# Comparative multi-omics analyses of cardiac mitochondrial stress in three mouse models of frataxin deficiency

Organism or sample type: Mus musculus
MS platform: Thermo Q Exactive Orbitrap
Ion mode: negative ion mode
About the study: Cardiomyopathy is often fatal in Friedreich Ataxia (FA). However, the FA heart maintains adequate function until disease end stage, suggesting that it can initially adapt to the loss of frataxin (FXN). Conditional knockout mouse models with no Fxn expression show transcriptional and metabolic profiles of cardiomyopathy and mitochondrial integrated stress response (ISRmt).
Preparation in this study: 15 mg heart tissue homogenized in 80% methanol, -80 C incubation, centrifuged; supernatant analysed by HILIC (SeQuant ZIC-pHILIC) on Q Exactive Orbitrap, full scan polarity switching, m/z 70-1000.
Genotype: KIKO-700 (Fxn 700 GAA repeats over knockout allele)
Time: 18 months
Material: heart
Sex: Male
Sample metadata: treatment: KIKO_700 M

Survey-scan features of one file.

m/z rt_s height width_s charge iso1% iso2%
383.114 569 3.9e4 13 - - -
257.055 569 1.9e4 18 - - -
171.041 569 1.8e4 56 - - -
256.236 569 1.6e4 58 - - -
316.116 569 1.6e4 10 - - -
153.056 569 1.3e4 22 - - -
150.001 570 5.0e4 89 - - -
109.008 570 2.5e4 31 - - -
177.048 570 1.8e4 22 - - -
169.087 571 2.5e4 102 - - -
141.023 571 2.1e4 7 - - -
204.000 571 1.6e4 30 - - -
172.025 571 1.5e4 8 - - -
338.998 571 1.3e4 21 - - -
135.056 571 1.2e4 12 - - -
152.996 573 7.6e4 23 - - -
246.981 573 2.4e4 38 - - -
185.057 573 2.1e4 43 - - -
301.981 573 1.7e4 27 - - -
342.140 573 1.5e4 8 - - -
162.056 573 1.4e4 13 - - -
173.118 573 1.3e4 13 - - -
280.979 573 1.2e4 14 - - -
175.072 574 2.7e4 13 - - -
238.050 574 2.4e4 12 - - -
235.953 574 2.1e4 19 - - -
284.073 574 2.0e4 10 - - -
352.105 574 1.9e4 33 - - -
123.028 574 1.8e4 38 - - -
270.102 575 9.8e4 99 - - -
196.029 575 2.7e4 14 - - -
199.170 575 2.0e4 107 - - -
117.929 575 1.5e4 33 - - -
160.040 575 1.4e4 19 - - -
383.983 575 1.3e4 9 - - -
263.032 577 1.5e4 7 - - -
144.981 577 1.5e4 12 - - -
135.895 577 1.4e4 12 - - -
131.054 577 1.3e4 16 - - -
134.895 578 1.0e5 28 - - -
164.039 578 8.5e4 12 - - -
192.023 578 4.8e4 50 - - -
194.906 578 3.6e4 21 - - -
391.571 578 3.3e4 13 - - -
208.934 578 2.9e4 18 - - -
136.891 578 2.8e4 27 - - -
274.962 579 4.1e4 42 - - -
305.023 579 4.0e4 42 - - -
387.026 579 1.5e4 19 - - -
140.072 579 1.5e4 42 - - -
330.060 579 1.5e4 10 - - -
149.945 579 1.3e4 27 - - -
223.020 580 1.2e5 46 - - -
118.969 580 5.0e4 47 - - -
806.130 580 2.8e4 10 - - -
314.084 580 2.3e4 10 - - -
198.975 580 2.1e4 14 - - -
342.119 580 1.5e4 8 - - -
119.025 580 1.3e4 9 - - -
277.049 580 1.3e4 9 - - -
116.928 582 1.3e5 45 - - -
275.054 582 4.5e4 12 - - -
321.080 582 4.0e4 9 - - -
261.059 582 3.6e4 10 - - -
302.073 582 3.2e4 14 - - -
300.076 582 3.0e4 13 - - -
125.900 582 2.1e4 18 - - -
219.034 582 2.1e4 6 - - -
278.981 582 1.6e4 6 - - -
137.967 582 1.4e4 49 - - -
127.999 582 1.4e4 21 - - -
175.051 582 1.3e4 15 - - -
321.068 583 2.7e4 8 - - -
287.065 583 2.1e4 17 - - -
359.119 583 1.9e4 8 - - -
225.061 583 1.9e4 10 - - -
114.002 583 1.7e4 34 - - -
140.986 584 4.7e4 21 - - -
149.988 584 4.1e4 89 - - -
162.041 584 3.6e4 38 - - -
116.934 584 3.5e4 64 - - -
109.001 584 2.7e4 39 - - -
109.001 584 2.0e4 12 - - -
146.082 584 1.8e4 19 - - -
280.072 584 1.3e4 8 - - -
348.087 585 1.4e5 11 - - -
294.069 585 6.1e4 5 - - -
190.018 585 4.2e4 7 - - -
341.072 585 3.3e4 5 - - -
369.121 585 1.8e4 14 - - -
125.044 585 1.3e4 11 - - -
188.021 587 1.5e5 10 - - -
187.097 587 1.3e5 14 - - -
215.039 587 9.4e4 6 - - -
274.177 587 7.5e4 11 - - -
454.240 587 4.1e4 9 - - -
160.025 587 2.0e4 18 - - -
156.001 587 1.9e4 47 - - -
270.065 587 1.4e4 11 - - -
436.165 588 6.3e4 7 - - -
